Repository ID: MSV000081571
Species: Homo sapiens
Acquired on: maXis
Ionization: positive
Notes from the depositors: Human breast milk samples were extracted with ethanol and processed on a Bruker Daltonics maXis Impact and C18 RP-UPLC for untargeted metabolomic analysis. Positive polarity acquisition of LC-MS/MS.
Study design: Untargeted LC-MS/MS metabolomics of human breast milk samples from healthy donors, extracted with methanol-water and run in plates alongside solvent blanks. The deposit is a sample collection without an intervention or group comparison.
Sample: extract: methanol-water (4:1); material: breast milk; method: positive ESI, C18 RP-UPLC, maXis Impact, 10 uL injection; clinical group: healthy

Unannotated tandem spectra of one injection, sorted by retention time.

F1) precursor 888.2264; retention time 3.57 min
#1 120.0799 : 119
#2 183.1526 : 409
#3 191.1223 : 120
#4 211.1428 : 371
#5 212.1444 : 113
#6 219.1100 : 113
#7 240.1346 : 111
#8 286.1749 : 1000
#9 287.1840 : 118
#10 401.2505 : 81

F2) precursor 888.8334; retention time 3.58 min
#1 120.0795 : 240
#2 129.1048 : 74
#3 183.1484 : 297
#4 184.1490 : 77
#5 201.0882 : 86
#6 211.1444 : 400
#7 219.1127 : 87
#8 286.1767 : 1000
#9 287.1748 : 168
#10 348.1515 : 73

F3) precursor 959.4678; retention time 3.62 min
#1 183.1488 : 270
#2 189.1253 : 72
#3 211.1439 : 211
#4 212.1457 : 56
#5 286.1759 : 1000
#6 287.1807 : 115
#7 385.2423 : 48
#8 729.3402 : 31
#9 858.8959 : 41
#10 859.3941 : 32

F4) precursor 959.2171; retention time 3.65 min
#1 183.1508 : 183
#2 211.1446 : 202
#3 212.1491 : 38
#4 286.1755 : 1000
#5 287.1797 : 96
#6 729.3539 : 32
#7 858.4073 : 49
#8 858.8975 : 60

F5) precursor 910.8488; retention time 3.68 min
#1 120.0813 : 117
#2 183.1485 : 218
#3 189.1236 : 102
#4 211.1435 : 275
#5 233.1641 : 179
#6 234.1675 : 55
#7 261.1563 : 111
#8 286.1757 : 1000
#9 287.1782 : 198
#10 385.2432 : 65

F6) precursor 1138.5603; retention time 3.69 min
#1 183.1487 : 116
#2 211.1427 : 99
#3 233.1751 : 50
#4 286.1760 : 1000
#5 287.1802 : 105
#6 332.2031 : 88
#7 385.2508 : 61
#8 433.2686 : 54
#9 1067.2521 : 51
#10 1067.7716 : 61

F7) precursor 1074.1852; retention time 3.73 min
#1 183.1510 : 102
#2 211.1430 : 204
#3 212.1467 : 43
#4 286.1759 : 1000
#5 287.1826 : 89
#6 385.2484 : 53
#7 939.7780 : 42
#8 940.4343 : 61
#9 979.1396 : 46
#10 979.4594 : 66

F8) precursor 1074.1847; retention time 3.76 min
#1 183.1543 : 104
#2 189.1257 : 94
#3 197.1293 : 71
#4 211.1467 : 382
#5 212.1434 : 109
#6 286.1776 : 1000
#7 287.1739 : 170
#8 385.2498 : 112
#9 812.7054 : 85
#10 940.1078 : 84

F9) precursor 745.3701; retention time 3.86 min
#1 175.0687 : 125
#2 183.1475 : 341
#3 189.1249 : 224
#4 211.1457 : 239
#5 212.1441 : 243
#6 242.0736 : 117
#7 286.1790 : 1000
#8 287.1838 : 256
#9 674.2163 : 175
#10 724.8118 : 125

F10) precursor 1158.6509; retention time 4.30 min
#1 199.1805 : 513
#2 227.1756 : 1000
#3 711.4048 : 334
#4 784.9402 : 650
#5 785.4460 : 335
#6 862.4853 : 505
#7 870.9896 : 346
#8 1143.6487 : 736
#9 1144.6525 : 487
#10 1158.6510 : 475

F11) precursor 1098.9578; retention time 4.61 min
#1 205.1183 : 644
#2 226.1204 : 1000
#3 354.1797 : 976
#4 369.1902 : 869
#5 387.2030 : 753
#6 453.2442 : 789
#7 468.2625 : 750
#8 552.3157 : 601
#9 572.3264 : 557
#10 862.4775 : 590

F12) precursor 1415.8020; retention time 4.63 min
#1 183.1505 : 947
#2 185.1655 : 402
#3 211.1437 : 813
#4 213.1604 : 876
#5 226.1204 : 427
#6 310.2123 : 1000
#7 354.1794 : 580
#8 423.2942 : 525
#9 453.2485 : 604
#10 552.3157 : 566

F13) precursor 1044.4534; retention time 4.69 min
#1 185.1292 : 541
#2 226.1195 : 948
#3 280.1683 : 419
#4 354.1782 : 1000
#5 453.2429 : 398
#6 572.3304 : 530
#7 572.8333 : 535
#8 862.4774 : 467
#9 889.5135 : 422
#10 1038.6298 : 404

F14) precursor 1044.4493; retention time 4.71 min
#1 183.1498 : 520
#2 185.1279 : 620
#3 197.1294 : 511
#4 211.1446 : 379
#5 226.1183 : 670
#6 323.1737 : 480
#7 354.1779 : 1000
#8 453.2441 : 464
#9 862.4847 : 413
#10 890.0243 : 391

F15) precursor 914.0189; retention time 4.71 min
#1 110.0723 : 265
#2 183.1492 : 278
#3 211.1459 : 276
#4 226.1199 : 937
#5 280.1639 : 303
#6 323.1710 : 563
#7 354.1755 : 1000
#8 448.2288 : 268
#9 453.2515 : 365
#10 620.3823 : 293

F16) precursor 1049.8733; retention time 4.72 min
#1 183.1485 : 380
#2 185.1278 : 670
#3 197.1278 : 325
#4 211.1446 : 421
#5 226.1167 : 880
#6 323.1750 : 431
#7 354.1759 : 1000
#8 862.4754 : 323
#9 890.0135 : 525
#10 1038.1195 : 281

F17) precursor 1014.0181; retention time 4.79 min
#1 183.1497 : 343
#2 226.1185 : 1000
#3 323.1701 : 469
#4 354.1765 : 320
#5 355.2370 : 259
#6 436.2519 : 323
#7 453.2471 : 234
#8 511.2844 : 274
#9 624.3704 : 409
#10 862.4760 : 232

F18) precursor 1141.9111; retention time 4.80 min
#1 198.1237 : 294
#2 211.1460 : 266
#3 226.1189 : 1000
#4 323.1702 : 420
#5 327.1649 : 330
#6 355.2335 : 382
#7 436.2541 : 331
#8 511.2884 : 522
#9 624.3738 : 591
#10 1051.5948 : 514

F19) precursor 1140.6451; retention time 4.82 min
#1 183.1493 : 411
#2 211.1447 : 350
#3 226.1180 : 1000
#4 323.1700 : 440
#5 354.1764 : 320
#6 355.2346 : 367
#7 436.2567 : 374
#8 511.2874 : 417
#9 624.3693 : 478
#10 1051.6008 : 471

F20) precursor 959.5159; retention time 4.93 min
#1 183.1492 : 517
#2 197.1275 : 211
#3 198.1223 : 197
#4 211.1432 : 374
#5 226.1190 : 1000
#6 227.1202 : 187
#7 323.1707 : 246
#8 354.1801 : 185
#9 436.2560 : 212
#10 453.2444 : 203

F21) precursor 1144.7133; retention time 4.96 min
#1 183.1491 : 381
#2 198.1232 : 223
#3 211.1444 : 461
#4 217.1337 : 221
#5 226.1181 : 1000
#6 268.1638 : 202
#7 323.1677 : 227
#8 327.1660 : 199
#9 436.2560 : 319
#10 453.2420 : 216

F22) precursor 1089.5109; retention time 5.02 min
#1 183.1493 : 427
#2 198.1234 : 242
#3 211.1437 : 306
#4 226.1180 : 1000
#5 227.1201 : 155
#6 268.1641 : 161
#7 323.1713 : 179
#8 410.2381 : 159
#9 436.2548 : 218
#10 453.2445 : 203

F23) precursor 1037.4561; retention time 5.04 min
#1 183.1499 : 375
#2 198.1221 : 189
#3 211.1447 : 319
#4 226.1191 : 1000
#5 323.1705 : 188
#6 340.1634 : 171
#7 354.1771 : 136
#8 436.2557 : 180
#9 453.2458 : 138
#10 473.2328 : 125

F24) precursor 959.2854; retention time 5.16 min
#1 115.0871 : 296
#2 183.1498 : 896
#3 198.1237 : 438
#4 211.1437 : 583
#5 217.1353 : 306
#6 226.1197 : 1000
#7 268.1662 : 326
#8 323.1710 : 379
#9 340.1621 : 318
#10 354.1740 : 327

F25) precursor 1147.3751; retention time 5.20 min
#1 155.1189 : 272
#2 183.1493 : 532
#3 197.1287 : 322
#4 203.1214 : 565
#5 211.1439 : 507
#6 226.1186 : 1000
#7 323.1715 : 360
#8 436.2549 : 510
#9 511.2888 : 269
#10 598.3027 : 292

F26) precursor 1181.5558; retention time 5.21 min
#1 183.1488 : 395
#2 198.1251 : 223
#3 211.1434 : 505
#4 226.1193 : 1000
#5 268.1671 : 212
#6 323.1716 : 312
#7 367.2311 : 211
#8 436.2535 : 298
#9 453.2462 : 280
#10 1143.6508 : 205

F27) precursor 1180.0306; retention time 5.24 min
#1 183.1481 : 409
#2 198.1243 : 278
#3 211.1441 : 439
#4 226.1178 : 1000
#5 354.1747 : 313
#6 410.2353 : 287
#7 436.2549 : 470
#8 453.2451 : 291
#9 624.3657 : 317
#10 1143.6489 : 296

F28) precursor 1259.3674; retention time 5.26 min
#1 183.1497 : 442
#2 198.1271 : 272
#3 207.1112 : 233
#4 211.1462 : 408
#5 226.1201 : 1000
#6 268.1630 : 234
#7 367.2349 : 246
#8 410.2375 : 232
#9 436.2522 : 389
#10 511.2869 : 335

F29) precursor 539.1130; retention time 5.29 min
#1 319.8614 : 50
#2 408.8398 : 38
#3 450.0826 : 66
#4 452.0748 : 44
#5 480.0879 : 69
#6 481.1087 : 41
#7 482.0909 : 60
#8 491.0821 : 45
#9 537.0920 : 45
#10 539.1097 : 1000

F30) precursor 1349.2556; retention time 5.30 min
#1 198.1197 : 225
#2 226.1173 : 1000
#3 268.1636 : 407
#4 410.2398 : 359
#5 436.2509 : 294
#6 453.2521 : 288
#7 480.3205 : 223
#8 862.4828 : 227
#9 911.5183 : 238
#10 1143.6547 : 347

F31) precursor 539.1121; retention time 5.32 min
#1 135.0023 : 59
#2 189.0211 : 65
#3 331.2174 : 59
#4 332.0540 : 65
#5 389.0533 : 64
#6 409.0861 : 67
#7 422.0863 : 84
#8 452.0732 : 67
#9 480.0887 : 78
#10 539.1100 : 1000

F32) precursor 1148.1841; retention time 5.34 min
#1 183.1504 : 510
#2 197.1287 : 224
#3 211.1462 : 385
#4 226.1171 : 1000
#5 323.1727 : 201
#6 327.1691 : 241
#7 339.1976 : 263
#8 408.2594 : 261
#9 436.2564 : 273
#10 697.3723 : 232

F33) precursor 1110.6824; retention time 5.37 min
#1 169.1334 : 244
#2 183.1484 : 334
#3 211.1436 : 401
#4 226.1186 : 1000
#5 227.1197 : 157
#6 268.1676 : 169
#7 367.2341 : 162
#8 410.2426 : 168
#9 453.2480 : 188
#10 624.3688 : 267

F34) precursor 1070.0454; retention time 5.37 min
#1 183.1490 : 400
#2 211.1444 : 386
#3 226.1177 : 1000
#4 323.1701 : 274
#5 327.1706 : 379
#6 339.1983 : 286
#7 354.1841 : 293
#8 410.2313 : 281
#9 436.2581 : 382
#10 624.3604 : 223

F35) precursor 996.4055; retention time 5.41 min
#1 115.0879 : 281
#2 136.0759 : 323
#3 183.1492 : 303
#4 198.1246 : 305
#5 211.1441 : 388
#6 226.1184 : 1000
#7 323.1764 : 227
#8 410.2374 : 219
#9 436.2523 : 273
#10 453.2514 : 214

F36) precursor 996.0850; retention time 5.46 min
#1 183.1494 : 407
#2 198.1232 : 202
#3 211.1440 : 372
#4 212.1476 : 177
#5 226.1174 : 1000
#6 245.1261 : 183
#7 261.1233 : 173
#8 323.1678 : 164
#9 410.2372 : 161
#10 436.2579 : 199

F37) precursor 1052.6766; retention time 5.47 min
#1 183.1498 : 484
#2 197.1296 : 328
#3 203.1226 : 221
#4 211.1449 : 708
#5 226.1188 : 1000
#6 323.1721 : 246
#7 436.2594 : 195
#8 453.2467 : 223
#9 624.3665 : 222
#10 862.4841 : 191

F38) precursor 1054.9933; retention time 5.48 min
#1 183.1495 : 586
#2 197.1303 : 263
#3 203.1237 : 331
#4 211.1475 : 246
#5 226.1203 : 1000
#6 245.1286 : 244
#7 323.1729 : 386
#8 436.2502 : 301
#9 511.2896 : 328
#10 624.3740 : 243

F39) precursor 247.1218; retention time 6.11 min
#1 124.0932 : 139
#2 130.9996 : 120
#3 195.1189 : 126
#4 205.1334 : 176
#5 211.0980 : 478
#6 212.1005 : 142
#7 229.1119 : 501
#8 230.1147 : 142
#9 232.0901 : 143
#10 247.1229 : 1000

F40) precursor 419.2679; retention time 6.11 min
#1 211.1015 : 102
#2 229.1117 : 164
#3 247.1216 : 631
#4 248.1257 : 80
#5 265.1317 : 1000
#6 266.1342 : 99
#7 283.1428 : 143
#8 401.2527 : 30
#9 419.2684 : 33

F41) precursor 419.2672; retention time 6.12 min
#1 211.0998 : 120
#2 229.1111 : 120
#3 247.1208 : 470
#4 248.1254 : 47
#5 265.1323 : 1000
#6 266.1365 : 73
#7 283.1425 : 112
#8 419.2682 : 42

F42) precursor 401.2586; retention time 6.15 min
#1 155.1416 : 38
#2 211.1007 : 61
#3 215.0574 : 60
#4 229.1133 : 83
#5 247.1216 : 457
#6 248.1190 : 62
#7 249.1644 : 54
#8 265.1316 : 1000
#9 266.1303 : 77
#10 283.1415 : 101

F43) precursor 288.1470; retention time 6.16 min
#1 135.0463 : 62
#2 177.0614 : 66
#3 211.1014 : 262
#4 212.1011 : 129
#5 215.0960 : 57
#6 229.1167 : 143
#7 247.1205 : 616
#8 265.1292 : 1000
#9 266.1289 : 81
#10 283.1465 : 90

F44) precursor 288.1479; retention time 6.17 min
#1 84.9575 : 83
#2 127.0413 : 82
#3 211.1055 : 176
#4 229.1085 : 198
#5 247.1206 : 430
#6 248.1255 : 289
#7 265.0844 : 95
#8 265.1330 : 1000
#9 266.1352 : 190
#10 283.1424 : 117

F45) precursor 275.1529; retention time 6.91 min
#1 120.9809 : 42
#2 223.0426 : 28
#3 223.1600 : 35
#4 239.1325 : 113
#5 240.1366 : 33
#6 257.1393 : 302
#7 258.1460 : 57
#8 259.1423 : 40
#9 259.1700 : 27
#10 275.1518 : 1000

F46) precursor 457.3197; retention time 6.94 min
#1 239.1315 : 151
#2 257.1434 : 250
#3 275.1533 : 1000
#4 276.1555 : 116
#5 277.1847 : 68
#6 293.1635 : 545
#7 294.1655 : 41
#8 311.1730 : 55

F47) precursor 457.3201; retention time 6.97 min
#1 239.1307 : 152
#2 257.1433 : 217
#3 275.1526 : 1000
#4 276.1558 : 114
#5 277.1861 : 50
#6 293.1631 : 462
#7 294.1690 : 61
#8 311.1734 : 56

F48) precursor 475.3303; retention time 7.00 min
#1 239.1330 : 233
#2 257.1415 : 237
#3 275.1526 : 1000
#4 276.1558 : 113
#5 277.1573 : 31
#6 293.1620 : 515
#7 294.1679 : 45
#8 311.1687 : 74
#9 473.3507 : 38

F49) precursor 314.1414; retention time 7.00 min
#1 149.0608 : 81
#2 239.1319 : 225
#3 257.1425 : 380
#4 269.0827 : 85
#5 271.0965 : 102
#6 275.1527 : 1000
#7 276.1552 : 92
#8 293.1652 : 482
#9 294.1741 : 82
#10 309.1429 : 82

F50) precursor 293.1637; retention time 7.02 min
#1 151.0824 : 36
#2 219.1769 : 31
#3 239.1302 : 90
#4 240.1432 : 48
#5 257.1410 : 370
#6 258.1519 : 62
#7 275.1528 : 1000
#8 276.1572 : 147
#9 277.1557 : 84
#10 293.1641 : 508

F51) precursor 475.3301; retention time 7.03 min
#1 239.1336 : 114
#2 257.1437 : 225
#3 275.1526 : 1000
#4 276.1548 : 108
#5 277.1608 : 50
#6 293.1635 : 457
#7 294.1649 : 41
#8 311.1761 : 54
#9 458.3279 : 33

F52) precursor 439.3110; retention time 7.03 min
#1 149.0163 : 94
#2 237.1771 : 54
#3 239.1300 : 235
#4 257.1429 : 177
#5 258.1486 : 49
#6 275.1523 : 1000
#7 276.1677 : 60
#8 293.1621 : 682
#9 294.1672 : 118
#10 311.1728 : 120

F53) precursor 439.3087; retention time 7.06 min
#1 239.1317 : 93
#2 257.1446 : 219
#3 269.0386 : 60
#4 275.1523 : 1000
#5 276.1552 : 182
#6 291.1300 : 36
#7 293.0059 : 38
#8 293.1624 : 440
#9 294.1601 : 38
#10 311.1757 : 92

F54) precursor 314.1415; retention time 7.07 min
#1 119.0888 : 71
#2 135.0235 : 70
#3 149.0532 : 124
#4 239.1312 : 284
#5 257.1415 : 225
#6 271.1010 : 75
#7 275.1531 : 1000
#8 276.1579 : 108
#9 293.1615 : 435
#10 294.1610 : 128

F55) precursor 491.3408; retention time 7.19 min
#1 265.1463 : 215
#2 273.1509 : 70
#3 283.1585 : 648
#4 284.1806 : 73
#5 285.1917 : 61
#6 301.1693 : 1000
#7 302.1795 : 184
#8 348.2030 : 70
#9 394.0041 : 70
#10 427.1678 : 63

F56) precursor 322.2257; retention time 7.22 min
#1 112.0296 : 150
#2 131.0028 : 162
#3 149.0123 : 479
#4 167.0224 : 303
#5 223.0496 : 178
#6 267.1616 : 134
#7 285.1724 : 450
#8 285.2408 : 194
#9 303.1852 : 1000
#10 304.1873 : 128

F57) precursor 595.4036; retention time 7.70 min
#1 301.2001 : 50
#2 317.1801 : 809
#3 318.1833 : 114
#4 319.1860 : 40
#5 335.1889 : 1000
#6 336.1936 : 168
#7 337.1961 : 32

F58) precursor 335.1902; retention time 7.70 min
#1 140.9850 : 338
#2 157.0145 : 113
#3 168.9966 : 137
#4 174.9899 : 133
#5 189.0058 : 148
#6 191.0002 : 146
#7 209.0094 : 133
#8 317.1783 : 1000
#9 333.1471 : 129
#10 335.1895 : 672

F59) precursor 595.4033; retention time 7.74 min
#1 317.1776 : 528
#2 318.1804 : 183
#3 319.1548 : 34
#4 319.1807 : 44
#5 335.1889 : 1000
#6 336.1905 : 230

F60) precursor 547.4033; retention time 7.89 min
#1 293.1802 : 255
#2 294.1837 : 52
#3 311.1901 : 1000
#4 312.1930 : 162
#5 313.1983 : 32
#6 329.2004 : 938
#7 330.2035 : 162

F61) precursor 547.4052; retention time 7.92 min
#1 293.1770 : 314
#2 294.1823 : 57
#3 311.1889 : 1000
#4 311.2587 : 36
#5 312.1933 : 197
#6 313.2151 : 58
#7 329.1992 : 932
#8 330.2054 : 211
#9 331.2103 : 59
#10 333.2003 : 35

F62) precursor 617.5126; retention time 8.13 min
#1 313.2730 : 153
#2 333.1540 : 70
#3 334.1690 : 175
#4 335.1677 : 276
#5 336.1702 : 76
#6 337.1677 : 266
#7 338.1702 : 81
#8 353.1823 : 97
#9 558.0264 : 68
#10 617.5130 : 1000

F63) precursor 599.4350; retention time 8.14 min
#1 319.1938 : 276
#2 320.1974 : 54
#3 337.2052 : 1000
#4 338.2082 : 232
#5 339.2083 : 66
#6 355.2178 : 229
#7 356.2190 : 39

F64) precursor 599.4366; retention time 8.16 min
#1 319.1959 : 220
#2 320.1994 : 44
#3 321.2303 : 40
#4 337.2053 : 1000
#5 338.2083 : 212
#6 355.2162 : 270
#7 356.2173 : 39

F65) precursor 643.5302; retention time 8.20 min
#1 151.1481 : 71
#2 171.0706 : 65
#3 218.0075 : 58
#4 339.2897 : 61
#5 340.1629 : 58
#6 460.1155 : 60
#7 519.2701 : 59
#8 529.1266 : 61
#9 597.0796 : 57
#10 643.5277 : 1000

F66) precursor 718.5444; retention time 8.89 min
#1 135.1193 : 139
#2 184.0753 : 434
#3 239.2405 : 134
#4 338.2797 : 129
#5 339.2948 : 132
#6 363.3173 : 104
#7 576.5172 : 84
#8 577.5200 : 1000
#9 578.5199 : 313
#10 579.5319 : 247

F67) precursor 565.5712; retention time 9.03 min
#1 143.9550 : 67
#2 184.0724 : 85
#3 259.0065 : 75
#4 270.8686 : 81
#5 282.2791 : 1000
#6 283.2811 : 72
#7 310.3133 : 780
#8 311.3162 : 321
#9 363.9950 : 69
#10 524.7125 : 66

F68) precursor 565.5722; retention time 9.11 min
#1 281.3003 : 75
#2 282.2807 : 1000
#3 283.2818 : 136
#4 299.3054 : 172
#5 309.3256 : 226
#6 310.3123 : 831
#7 311.3154 : 454
#8 327.3414 : 93
#9 329.3459 : 132
#10 565.5663 : 71

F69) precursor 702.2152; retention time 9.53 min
#1 184.0746 : 980
#2 223.0648 : 586
#3 225.0436 : 336
#4 285.0114 : 321
#5 299.0641 : 683
#6 355.0725 : 1000
#7 356.0733 : 459
#8 359.0295 : 545
#9 360.0301 : 268
#10 429.0890 : 213

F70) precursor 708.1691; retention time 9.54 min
#1 124.9996 : 50
#2 184.0751 : 1000
#3 185.0831 : 56
#4 223.0646 : 65
#5 301.0639 : 58
#6 344.0190 : 49
#7 357.0688 : 182
#8 360.0341 : 53
#9 361.0249 : 64
#10 708.1776 : 359

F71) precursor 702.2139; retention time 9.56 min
#1 184.0735 : 833
#2 223.0647 : 386
#3 225.0441 : 253
#4 285.0092 : 238
#5 299.0621 : 419
#6 341.0211 : 241
#7 355.0708 : 1000
#8 356.0716 : 253
#9 359.0284 : 577
#10 371.1008 : 223

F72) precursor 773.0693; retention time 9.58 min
#1 115.0772 : 147
#2 117.0945 : 205
#3 184.0739 : 1000
#4 185.0784 : 140
#5 447.3076 : 156
#6 621.4225 : 180
#7 629.5513 : 224
#8 631.5726 : 185
#9 633.5795 : 184
#10 634.5800 : 151

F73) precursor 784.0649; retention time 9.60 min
#1 184.0735 : 1000
#2 185.0772 : 61
#3 563.3758 : 42
#4 603.5401 : 31

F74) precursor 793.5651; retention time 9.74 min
#1 145.1031 : 78
#2 173.1163 : 67
#3 184.0738 : 117
#4 201.1659 : 60
#5 603.5296 : 59
#6 605.5411 : 83
#7 606.5542 : 154
#8 651.5380 : 1000
#9 652.5365 : 498
#10 653.5439 : 195

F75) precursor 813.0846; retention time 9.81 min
#1 175.1273 : 142
#2 184.0733 : 1000
#3 233.1715 : 153
#4 389.2526 : 221
#5 390.2543 : 99
#6 563.3694 : 224
#7 564.3798 : 106
#8 622.4250 : 137
#9 679.4766 : 176
#10 738.5170 : 115

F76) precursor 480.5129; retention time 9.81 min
#1 151.0931 : 62
#2 160.0440 : 56
#3 185.0107 : 63
#4 195.1764 : 90
#5 228.2306 : 209
#6 229.2340 : 88
#7 237.9863 : 62
#8 256.2726 : 84
#9 337.2785 : 102
#10 480.5174 : 1000

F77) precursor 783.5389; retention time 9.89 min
#1 163.0942 : 93
#2 175.1318 : 168
#3 184.0734 : 1000
#4 417.2490 : 118
#5 475.2906 : 175
#6 533.3313 : 220
#7 591.3681 : 107
#8 649.4192 : 102
#9 707.4597 : 171
#10 765.4973 : 105

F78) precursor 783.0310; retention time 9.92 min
#1 117.0902 : 163
#2 176.1402 : 86
#3 184.0729 : 1000
#4 203.1291 : 192
#5 319.2164 : 73
#6 417.2446 : 215
#7 475.3048 : 73
#8 591.3713 : 94
#9 649.4056 : 157
#10 707.4509 : 123

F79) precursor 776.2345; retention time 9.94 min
#1 223.0662 : 416
#2 225.0434 : 189
#3 285.0098 : 234
#4 299.0616 : 442
#5 355.0697 : 1000
#6 356.0721 : 351
#7 359.0295 : 485
#8 360.0250 : 247
#9 371.1010 : 333
#10 429.0855 : 359

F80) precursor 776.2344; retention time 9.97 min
#1 223.0650 : 442
#2 281.0518 : 203
#3 285.0099 : 203
#4 299.0621 : 584
#5 355.0692 : 1000
#6 356.0739 : 272
#7 357.0710 : 224
#8 359.0282 : 330
#9 371.1048 : 316
#10 373.0864 : 225

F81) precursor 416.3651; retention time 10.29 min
#1 123.0800 : 91
#2 150.0688 : 491
#3 151.0763 : 1000
#4 152.0783 : 280
#5 165.0918 : 82
#6 177.0893 : 167
#7 191.1073 : 282
#8 192.1118 : 76
#9 205.1174 : 68
#10 416.3645 : 317
